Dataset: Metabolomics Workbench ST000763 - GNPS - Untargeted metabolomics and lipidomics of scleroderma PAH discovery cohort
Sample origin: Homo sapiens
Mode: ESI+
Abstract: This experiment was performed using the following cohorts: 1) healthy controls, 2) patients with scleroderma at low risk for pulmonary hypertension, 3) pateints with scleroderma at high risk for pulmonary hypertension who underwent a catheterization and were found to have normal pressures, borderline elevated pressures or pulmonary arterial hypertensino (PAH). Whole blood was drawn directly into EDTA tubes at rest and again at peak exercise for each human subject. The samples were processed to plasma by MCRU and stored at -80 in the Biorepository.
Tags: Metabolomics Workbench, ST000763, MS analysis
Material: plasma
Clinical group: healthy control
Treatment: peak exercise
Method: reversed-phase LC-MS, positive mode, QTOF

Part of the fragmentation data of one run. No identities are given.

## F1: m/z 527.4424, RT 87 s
Product m/z, rel. int.
59.0640, 22
95.0899, 1
97.0772, 1
113.0982, 1
163.1141, 2
219.1769, 8
423.2385, 2
426.1398, 4
467.1386, 2
467.3146, 2
478.3277, 2
509.2973, 2
510.3094, 7
527.4399, 100

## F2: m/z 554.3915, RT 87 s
Product m/z, rel. int.
184.0738, 21
478.3297, 6
496.3401, 100
554.3932, 16

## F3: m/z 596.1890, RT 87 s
Product m/z, rel. int.
267.1627, 15
317.1809, 6
359.0806, 9
478.2549, 8
495.3748, 18
496.3451, 31
497.2840, 6
497.3420, 45
523.1062, 29
534.2878, 38
536.2761, 6
549.1634, 6
579.1664, 100
579.3055, 9

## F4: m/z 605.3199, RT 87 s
Product m/z, rel. int.
59.0628, 6
184.0740, 4
185.0721, 2
317.1801, 17
377.1810, 2
377.2007, 2
518.3136, 2
520.3417, 2
528.3469, 2
545.2794, 2
545.3825, 6
546.3559, 5
547.3586, 36
605.3196, 100

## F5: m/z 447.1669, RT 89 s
Product m/z, rel. int.
147.1185, 4
177.0335, 2
267.1645, 100
327.1849, 45
327.2173, 10
335.0452, 3
387.2382, 10
387.2625, 3
387.2850, 4
391.1059, 5
429.3401, 5
447.1699, 58

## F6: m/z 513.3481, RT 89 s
Product m/z, rel. int.
89.0603, 18
133.0855, 36
134.0883, 12
177.1138, 13
178.1154, 6
239.1516, 6
283.1807, 7
327.2025, 97
328.2063, 100
459.3717, 4
460.3826, 6
477.3929, 5
478.3921, 7
496.3977, 49

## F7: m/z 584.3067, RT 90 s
Product m/z, rel. int.
104.1079, 4
184.0748, 12
185.0754, 2
421.2290, 5
478.3263, 3
479.3344, 5
485.2951, 2
496.3399, 27
497.3442, 97
524.3317, 3
525.2410, 15
549.4620, 2
584.3110, 100

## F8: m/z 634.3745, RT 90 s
Product m/z, rel. int.
88.1142, 9
133.0886, 2
177.1120, 2
184.0744, 5
291.2341, 2
335.2567, 2
518.3152, 6
519.3095, 2
546.3555, 7
547.3660, 14
574.2391, 2
617.1718, 3
617.4252, 8
634.3715, 100

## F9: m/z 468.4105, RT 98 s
Product m/z, rel. int.
89.0607, 15
133.0862, 23
177.1122, 14
195.1227, 3
239.1499, 4
283.1759, 100
451.3640, 38

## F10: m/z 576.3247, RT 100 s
Product m/z, rel. int.
100.1126, 8
165.0298, 3
183.0421, 8
184.0747, 2
229.0017, 21
379.1078, 6
435.1700, 65
459.2443, 8
477.2161, 67
518.3196, 20
520.3427, 11
558.4629, 2
559.2824, 4
576.3201, 100

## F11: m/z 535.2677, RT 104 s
Product m/z, rel. int.
59.0631, 16
228.9991, 1
255.1566, 1
435.1695, 1
475.2929, 1
476.2328, 1
477.2172, 1
499.3746, 1
517.3797, 1
518.2113, 1
518.2653, 2
533.5479, 1
535.2711, 100

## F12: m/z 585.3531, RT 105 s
Product m/z, rel. int.
59.0635, 11
113.0954, 5
171.1478, 10
251.1976, 3
299.1375, 9
343.1945, 12
361.2338, 11
525.2789, 2
532.4464, 5
544.3439, 4
550.4440, 10
567.4310, 3
568.4690, 4
585.3527, 100

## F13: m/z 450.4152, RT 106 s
Product m/z, rel. int.
59.0619, 3
88.1131, 72
349.2123, 1
415.3202, 4
432.3497, 2
433.1513, 17
433.2114, 2
433.3289, 2
450.4149, 100

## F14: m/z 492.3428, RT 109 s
Product m/z, rel. int.
165.0304, 3
183.0419, 6
184.0458, 2
229.0027, 16
230.0063, 5
363.1722, 3
380.1096, 3
419.2316, 2
433.2726, 5
435.1694, 10
436.1734, 44
475.1949, 2
475.2987, 4
492.3457, 100

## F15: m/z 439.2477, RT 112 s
Product m/z, rel. int.
107.0858, 2
133.0644, 2
135.0815, 5
159.1164, 2
161.1323, 2
207.1026, 4
263.1284, 5
305.1730, 3
319.1947, 100
320.1960, 3
379.2160, 17
439.2477, 52

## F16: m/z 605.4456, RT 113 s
Product m/z, rel. int.
325.2120, 100
605.4384, 33

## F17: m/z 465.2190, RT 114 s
Product m/z, rel. int.
119.0863, 8
197.0729, 10
213.0531, 22
220.1238, 26
235.1483, 100
237.1629, 28
259.0121, 31
281.1080, 14
313.1342, 11
331.1453, 57
430.3402, 8
448.2302, 9
448.3470, 13
465.2163, 38

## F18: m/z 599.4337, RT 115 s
Product m/z, rel. int.
59.0634, 5
163.1093, 4
184.0741, 5
219.1758, 14
297.2365, 5
319.1919, 100
470.2305, 14
510.3499, 3
511.3517, 7
511.3719, 3
512.3597, 20
512.3896, 3
526.2844, 9
526.3101, 3

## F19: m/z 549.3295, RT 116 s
Product m/z, rel. int.
59.0631, 57
104.1085, 12
119.0857, 19
120.0885, 7
133.0650, 5
184.0733, 16
185.0757, 5
398.2039, 6
435.1692, 9
437.1926, 12
489.2349, 5
490.2376, 31
531.3646, 8
532.2762, 100

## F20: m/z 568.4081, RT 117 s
Product m/z, rel. int.
104.1076, 3
184.0730, 12
492.3449, 8
510.3553, 100
568.4093, 15

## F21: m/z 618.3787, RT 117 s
Product m/z, rel. int.
88.1130, 17
397.2063, 1
473.2516, 1
474.2690, 2
531.2756, 2
532.3469, 1
533.3414, 8
618.3767, 100

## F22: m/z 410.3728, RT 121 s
Product m/z, rel. int.
59.0633, 26
84.0825, 3
88.1124, 6
102.1262, 3
149.0241, 7
150.0300, 3
325.2006, 5
336.2488, 2
375.2548, 4
392.3477, 3
393.2757, 4
393.3044, 4
393.3472, 2
410.3723, 100

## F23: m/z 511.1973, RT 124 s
Product m/z, rel. int.
104.1073, 2
184.0732, 9
185.0768, 3
455.1364, 69
493.3525, 5
511.1974, 100

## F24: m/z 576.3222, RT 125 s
Product m/z, rel. int.
88.1139, 45
119.0861, 12
133.0654, 3
263.1277, 5
307.1168, 2
397.2016, 5
411.1785, 2
531.2748, 31
576.3238, 100

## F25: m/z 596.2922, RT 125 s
Product m/z, rel. int.
88.1126, 28
392.3599, 2
439.1641, 2
477.1110, 2
495.2249, 2
536.3030, 1
552.1885, 2
560.4660, 3
560.4957, 2
561.4551, 3
578.4574, 2
578.4926, 5
579.4695, 2
596.2916, 100

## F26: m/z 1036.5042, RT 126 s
Product m/z, rel. int.
119.0863, 3
307.1192, 2
397.2034, 6
411.1810, 3
531.2749, 100
548.3010, 44
1036.5088, 32

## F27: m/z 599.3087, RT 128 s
Product m/z, rel. int.
69.0473, 7
111.0937, 3
119.0851, 9
133.0656, 3
219.1746, 6
263.1292, 4
397.1969, 6
411.1789, 4
511.2002, 4
531.2733, 53
539.2812, 5
539.3505, 2
582.2520, 2
599.3058, 100

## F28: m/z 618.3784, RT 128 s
Product m/z, rel. int.
88.1135, 60
531.2745, 4
616.4086, 2
618.3774, 100

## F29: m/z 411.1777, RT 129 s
Product m/z, rel. int.
133.0650, 21
243.1002, 2
296.1804, 4
306.1377, 4
308.1503, 9
309.1926, 3
310.1702, 100
351.1687, 3
351.1978, 19
351.2279, 9
369.1700, 2
369.2116, 3
370.2146, 2
411.1767, 36

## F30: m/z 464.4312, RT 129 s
Product m/z, rel. int.
88.1128, 75
155.0145, 2
171.1384, 48
223.1705, 3
292.3004, 37
310.3148, 19
383.3289, 2
390.2757, 6
401.3266, 3
411.3062, 2
429.3420, 11
446.2973, 18
447.3411, 11
464.4348, 100

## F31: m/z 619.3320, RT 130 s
Product m/z, rel. int.
88.1137, 100
89.1161, 21
531.2665, 4
532.2761, 6
559.3837, 3
559.4311, 2

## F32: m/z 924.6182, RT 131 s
Product m/z, rel. int.
195.1222, 36
377.3268, 62
394.3542, 100
531.2820, 2
863.5981, 2
864.5975, 10
866.6230, 3
924.6051, 39

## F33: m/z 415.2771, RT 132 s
Product m/z, rel. int.
119.0846, 3
295.1950, 100
355.2157, 18
355.2513, 7
415.2833, 22

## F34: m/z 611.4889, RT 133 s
Product m/z, rel. int.
295.1957, 82
313.2049, 2
355.2169, 5
524.3753, 10
551.4359, 100
576.4738, 3
594.4792, 4

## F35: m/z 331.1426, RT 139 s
Product m/z, rel. int.
98.9862, 14
149.0216, 12
150.0273, 11
176.9911, 9
205.1008, 14
206.0906, 9
220.1245, 100
223.1458, 11
225.0700, 12
235.1474, 87
236.1187, 9
237.1598, 10
251.1420, 16
314.1516, 15

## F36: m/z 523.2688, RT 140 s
Product m/z, rel. int.
59.0638, 12
184.0673, 2
235.1459, 3
327.2068, 4
365.3115, 2
403.2155, 32
463.1546, 2
463.2239, 4
463.2389, 2
463.2723, 2
469.3988, 2
487.4046, 4
505.4288, 18
523.2719, 100

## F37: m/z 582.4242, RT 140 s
Product m/z, rel. int.
104.1083, 2
184.0735, 11
506.3621, 7
524.3712, 100
582.4240, 14

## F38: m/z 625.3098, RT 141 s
Product m/z, rel. int.
104.1085, 7
184.0734, 7
343.2004, 9
506.3667, 8
524.3692, 100
525.3771, 9
526.3644, 4
546.3478, 4
563.3268, 7
625.3124, 83

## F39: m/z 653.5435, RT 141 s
Product m/z, rel. int.
59.0635, 11
123.0910, 3
327.2214, 1
371.2337, 1
546.3383, 1
593.3909, 1
593.4649, 1
636.2606, 1
636.2899, 3
636.3603, 1
653.5447, 100

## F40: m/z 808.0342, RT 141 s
Product m/z, rel. int.
487.2781, 19
488.3065, 2
543.3355, 2
546.3515, 100
547.3499, 6
808.0300, 33

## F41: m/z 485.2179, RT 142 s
Product m/z, rel. int.
215.1432, 3
223.0514, 12
271.2060, 5
279.1173, 5
305.2331, 35
321.2089, 9
327.2267, 5
335.1792, 5
365.2558, 10
365.2860, 9
373.1011, 5
425.3000, 3
429.1583, 35
485.2226, 100

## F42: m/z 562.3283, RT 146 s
Product m/z, rel. int.
104.1075, 4
119.0857, 1
263.1274, 1
411.2251, 1
425.2011, 1
433.1473, 1
503.2540, 15
504.3088, 1
545.2274, 1
545.2474, 1
545.2880, 2
560.5371, 1
562.3279, 100

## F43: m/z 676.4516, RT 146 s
Product m/z, rel. int.
184.0727, 15
616.1766, 46
640.4576, 8
676.4554, 100

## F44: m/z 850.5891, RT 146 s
Product m/z, rel. int.
465.2349, 16
487.2772, 10
546.3531, 55
568.3354, 6
667.4737, 2
850.5886, 100

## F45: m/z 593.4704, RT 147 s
Product m/z, rel. int.
279.2361, 1
311.2525, 8
319.2001, 1
404.3635, 1
462.3710, 1
533.3429, 1
533.3630, 1
540.4539, 2
557.4601, 2
558.4600, 12
575.4658, 6
576.3353, 1
576.4679, 12
593.4685, 100

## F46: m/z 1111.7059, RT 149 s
Product m/z, rel. int.
419.2300, 3
473.3628, 6
474.3689, 5
475.2944, 7
475.3861, 8
487.2888, 7
545.4291, 4
546.3537, 100
546.4323, 3
617.4701, 3
637.3024, 4
659.2880, 16
660.3050, 4
829.4775, 3

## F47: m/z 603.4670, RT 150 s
Product m/z, rel. int.
59.0642, 3
321.2101, 100
395.1880, 2
603.4681, 92

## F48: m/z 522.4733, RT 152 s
Product m/z, rel. int.
88.1128, 43
147.1198, 1
184.0755, 9
469.4066, 5
487.3701, 1
487.3970, 3
505.2305, 5
505.4099, 4
505.4298, 3
522.4734, 100

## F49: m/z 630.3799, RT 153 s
Product m/z, rel. int.
100.1135, 9
119.0859, 12
133.0657, 4
235.1467, 1
263.1277, 4
307.1190, 2
397.2035, 6
411.1787, 3
531.2743, 53
630.3789, 100

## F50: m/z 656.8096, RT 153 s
Product m/z, rel. int.
393.0870, 4
525.1740, 8
527.1875, 7
581.2417, 33
582.2480, 9
583.2466, 34
584.2514, 14
637.3040, 100
638.3096, 12
639.3115, 81
640.3141, 49
648.3047, 4
654.3281, 15
656.8076, 34

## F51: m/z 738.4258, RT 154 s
Product m/z, rel. int.
100.1131, 1
101.1097, 1
102.0915, 1
102.1286, 29
525.1766, 1
581.2421, 3
637.3026, 10
738.4207, 100

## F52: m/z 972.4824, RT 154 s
Product m/z, rel. int.
525.1799, 2
581.2421, 15
637.3033, 100
638.3099, 12
654.3310, 30
655.3350, 3
972.4780, 25

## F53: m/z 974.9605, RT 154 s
Product m/z, rel. int.
525.1798, 2
581.2455, 14
637.3037, 100
638.3088, 14
639.3136, 4
640.3101, 3
654.3351, 18
655.3419, 2
659.2865, 74
660.2883, 8
966.4444, 3
974.9561, 70

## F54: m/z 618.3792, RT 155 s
Product m/z, rel. int.
88.1134, 35
119.0854, 1
339.2528, 1
531.2706, 5
618.3779, 100

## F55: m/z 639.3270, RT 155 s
Product m/z, rel. int.
337.0251, 4
338.0262, 4
339.0279, 3
393.0833, 2
394.0892, 4
395.0906, 4
470.1192, 3
471.1216, 3
526.1812, 11
527.1845, 23
582.2443, 25
583.2484, 100
622.3130, 12

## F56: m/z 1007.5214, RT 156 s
Product m/z, rel. int.
88.1127, 4
369.2998, 8
370.3019, 7
371.3055, 3
581.2401, 12
637.3042, 100
638.3087, 8
654.3323, 22
659.2910, 4
724.4088, 75
725.4098, 5
947.5144, 12
1007.5179, 22

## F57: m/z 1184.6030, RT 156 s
Product m/z, rel. int.
119.0853, 3
397.1992, 6
411.1794, 3
531.2728, 100
548.3007, 12
637.3031, 8
654.3321, 3
1184.5967, 46

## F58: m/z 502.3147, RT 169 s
Product m/z, rel. int.
88.0776, 1
88.1134, 30
102.1309, 1
111.0885, 1
119.0866, 1
359.1808, 1
359.2072, 3
419.2417, 2
461.1756, 1
467.3115, 1
484.3782, 1
485.3280, 3
485.3581, 3
502.3174, 100

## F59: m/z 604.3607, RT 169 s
Product m/z, rel. int.
74.0987, 12
88.1137, 4
119.0858, 2
184.0737, 2
263.1312, 2
323.2765, 4
324.2841, 2
397.1930, 2
411.1757, 2
519.2569, 1
531.2747, 13
544.3732, 2
569.4296, 1
604.3618, 100

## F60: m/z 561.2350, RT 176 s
Product m/z, rel. int.
88.1155, 1
113.0947, 3
251.0180, 1
290.1558, 1
307.2625, 1
309.1381, 1
456.9152, 1
463.3715, 2
474.2953, 2
501.3446, 1
517.1900, 3
525.4575, 4
543.4833, 8
561.2415, 100

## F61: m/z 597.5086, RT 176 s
Product m/z, rel. int.
219.1748, 10
263.2383, 9
280.2328, 10
281.2506, 26
299.2574, 13
317.2722, 14
403.2057, 19
455.1393, 54
537.2880, 70
544.4784, 29
561.4927, 19
562.4911, 100
579.4978, 54
580.5016, 28

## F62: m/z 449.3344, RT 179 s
Product m/z, rel. int.
59.0633, 100
88.1094, 12
119.0879, 3
129.0596, 7
284.9326, 9
375.3014, 5
405.2106, 5
413.3282, 10

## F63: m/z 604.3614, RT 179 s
Product m/z, rel. int.
74.0980, 13
88.1158, 3
119.0828, 2
323.2827, 2
324.2863, 2
381.1590, 2
397.2157, 2
436.1868, 2
531.2676, 10
545.2753, 4
569.4549, 2
587.3192, 16
587.3478, 6
604.3561, 100

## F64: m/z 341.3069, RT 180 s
Product m/z, rel. int.
57.0719, 7
59.0643, 44
88.1144, 28
91.0572, 4
102.1279, 7
116.9598, 5
152.0630, 20
153.0655, 12
165.0722, 11
228.0972, 5
229.0381, 23
323.2332, 17
324.1870, 4
341.3018, 100

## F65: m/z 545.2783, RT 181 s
Product m/z, rel. int.
119.0833, 3
165.0309, 3
183.0424, 16
229.0035, 43
273.1894, 3
361.0955, 3
379.1019, 9
379.1193, 4
435.1698, 100
485.2163, 2
545.2804, 53

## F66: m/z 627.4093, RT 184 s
Product m/z, rel. int.
59.0623, 2
203.1398, 4
219.1750, 66
433.3702, 3
434.3669, 3
434.3860, 2
505.1840, 3
567.2162, 5
567.2592, 2
610.3969, 15
627.4153, 100

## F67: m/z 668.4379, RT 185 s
Product m/z, rel. int.
309.2088, 28
310.2140, 19
323.2275, 54
324.2289, 51
342.2397, 3
369.3496, 3
383.2530, 9
384.2461, 8
607.4989, 9
608.5020, 100
651.2865, 5
651.3745, 4
666.3984, 4
668.4467, 34

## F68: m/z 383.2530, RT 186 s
Product m/z, rel. int.
323.2259, 100
324.2290, 2
341.2365, 2
383.2534, 61

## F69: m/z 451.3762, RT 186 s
Product m/z, rel. int.
59.0607, 2
59.0662, 2
315.2330, 4
331.2198, 3
367.2794, 9
369.2949, 5
389.2696, 14
391.2480, 5
405.3062, 2
409.2555, 2
433.3597, 2
433.3929, 3
434.1579, 4
451.3760, 100

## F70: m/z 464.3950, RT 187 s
Product m/z, rel. int.
74.0971, 4
89.0581, 4
341.1882, 9
341.2221, 4
343.0026, 5
382.2390, 4
404.2605, 5
406.2359, 5
423.1923, 14
429.3777, 5
447.1110, 9
447.1695, 5
447.3360, 13
464.3917, 100

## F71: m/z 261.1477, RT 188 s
Product m/z, rel. int.
98.9755, 100
99.9802, 25
115.0830, 12
140.0005, 36
141.0077, 44
158.9959, 36
159.0313, 27
160.0364, 59
177.0802, 5
178.0705, 19
201.0605, 26
219.0574, 21
219.0914, 21

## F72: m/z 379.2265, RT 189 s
Product m/z, rel. int.
151.0898, 5
236.1420, 5
237.0886, 4
278.1438, 3
280.1239, 3
294.1892, 3
296.1614, 12
296.1997, 7
319.1627, 4
320.1292, 4
336.1827, 5
336.1918, 5
338.2030, 100
362.3351, 17

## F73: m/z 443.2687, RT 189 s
Product m/z, rel. int.
309.2115, 19
323.2267, 100
383.2485, 22

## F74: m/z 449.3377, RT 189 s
Product m/z, rel. int.
59.0631, 44
104.9933, 8
307.2482, 4
315.2285, 6
367.2828, 100
389.2616, 27
414.3268, 4
449.3366, 91

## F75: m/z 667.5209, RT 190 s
Product m/z, rel. int.
309.2111, 17
323.2270, 22
383.2471, 4
607.4955, 19
667.5170, 100

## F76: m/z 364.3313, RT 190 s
Product m/z, rel. int.
57.0733, 2
71.0868, 3
253.2505, 7
254.2606, 6
255.2597, 13
273.2693, 5
280.1945, 2
323.2271, 50
327.2919, 6
328.2964, 4
329.2963, 100
346.2964, 3
347.3087, 63
364.3318, 15

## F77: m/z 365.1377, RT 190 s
Product m/z, rel. int.
193.1153, 8
203.0567, 8
221.1298, 4
256.2573, 12
264.1392, 5
323.1581, 5
323.1894, 5
323.2162, 12
324.2305, 55
330.2948, 57
347.1981, 5
348.2971, 9
348.3111, 36
365.1351, 100

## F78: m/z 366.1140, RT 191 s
Product m/z, rel. int.
88.1145, 51
181.0637, 29
222.1202, 22
223.1076, 49
279.0942, 100
282.1928, 18
283.1589, 24
324.1875, 17
325.2287, 68
331.2784, 57
349.2686, 26
349.2894, 18
349.3078, 13
349.3250, 14

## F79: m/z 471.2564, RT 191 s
Product m/z, rel. int.
165.0349, 1
201.9961, 1
323.2321, 1
327.2855, 5
328.2938, 28
411.2871, 1
411.3101, 1
413.2611, 10
418.3768, 3
436.2926, 13
436.3865, 5
454.3028, 8
454.3947, 1
471.2534, 100

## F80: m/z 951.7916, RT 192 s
Product m/z, rel. int.
309.2104, 3
323.2245, 6
607.4899, 11
667.5174, 100
891.7628, 12
951.7898, 29

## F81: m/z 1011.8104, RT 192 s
Product m/z, rel. int.
309.2032, 2
653.4984, 3
667.5184, 84
727.5378, 11
951.7026, 5
951.7440, 3
951.7964, 3
1011.8062, 100

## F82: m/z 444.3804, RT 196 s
Product m/z, rel. int.
59.0627, 42
74.0974, 4
185.1171, 6
297.2373, 1
315.1773, 3
323.2250, 4
324.2292, 14
381.3732, 5
384.2564, 1
384.2865, 2
409.3695, 2
427.3053, 5
427.3803, 5
444.3797, 100

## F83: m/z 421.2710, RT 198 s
Product m/z, rel. int.
88.1172, 3
113.0005, 10
169.0264, 48
257.0038, 4
314.0038, 6
326.0456, 5
334.1850, 3
338.2117, 4
338.9685, 3
386.3267, 6
386.3420, 3
403.3613, 5
404.3315, 3
421.2714, 100

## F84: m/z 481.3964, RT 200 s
Product m/z, rel. int.
88.1141, 62
89.1170, 40
135.0774, 5
169.0260, 22
267.1859, 7
323.2296, 6
383.2421, 8
394.2366, 13
413.2722, 21
421.2061, 11
421.2787, 47
463.3914, 5
464.3729, 12
481.3985, 100

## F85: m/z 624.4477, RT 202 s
Product m/z, rel. int.
59.0634, 4
88.1106, 2
165.0900, 30
199.1156, 2
234.2047, 3
431.3881, 88
482.2290, 4
564.2280, 3
565.2615, 6
589.5222, 4
607.4289, 14
624.4436, 100

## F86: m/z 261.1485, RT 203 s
Product m/z, rel. int.
98.9758, 100
99.9763, 29
140.0002, 10
141.0043, 30
157.0643, 9
158.9969, 11
159.0290, 25
160.0027, 7
160.0465, 12
201.0701, 20
201.0921, 13
220.0967, 11
226.1950, 8
244.2074, 17

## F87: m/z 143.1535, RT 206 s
Product m/z, rel. int.
59.0641, 10
60.0476, 1
84.0822, 5
101.1089, 11
102.0937, 3
125.1042, 1
143.1546, 100

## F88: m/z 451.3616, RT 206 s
Product m/z, rel. int.
59.0631, 100
60.0638, 13
60.0692, 7
60.0846, 33
88.1137, 7
102.1337, 10
149.0213, 11
350.2513, 9
368.1790, 13
392.2815, 28
410.3470, 6
433.3987, 20
434.1498, 6
434.3708, 11

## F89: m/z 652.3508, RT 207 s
Product m/z, rel. int.
88.1131, 18
261.1033, 4
262.1074, 1
262.1268, 1
413.2727, 2
414.2890, 2
592.1107, 1
652.3531, 100

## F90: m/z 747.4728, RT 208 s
Product m/z, rel. int.
177.0909, 10
178.0927, 4
276.0994, 8
382.1380, 4
400.1473, 6
438.1997, 7
456.2130, 6
506.1927, 41
562.2537, 39
600.3157, 6
618.3174, 100
674.3806, 42
730.4451, 20
747.4699, 66

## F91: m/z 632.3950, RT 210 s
Product m/z, rel. int.
88.1171, 1
100.1111, 1
102.1296, 19
219.1743, 2
220.1783, 3
511.1712, 1
532.2761, 4
533.2699, 6
533.3013, 1
547.3342, 2
572.3990, 2
600.4803, 3
614.3004, 2
632.3900, 100
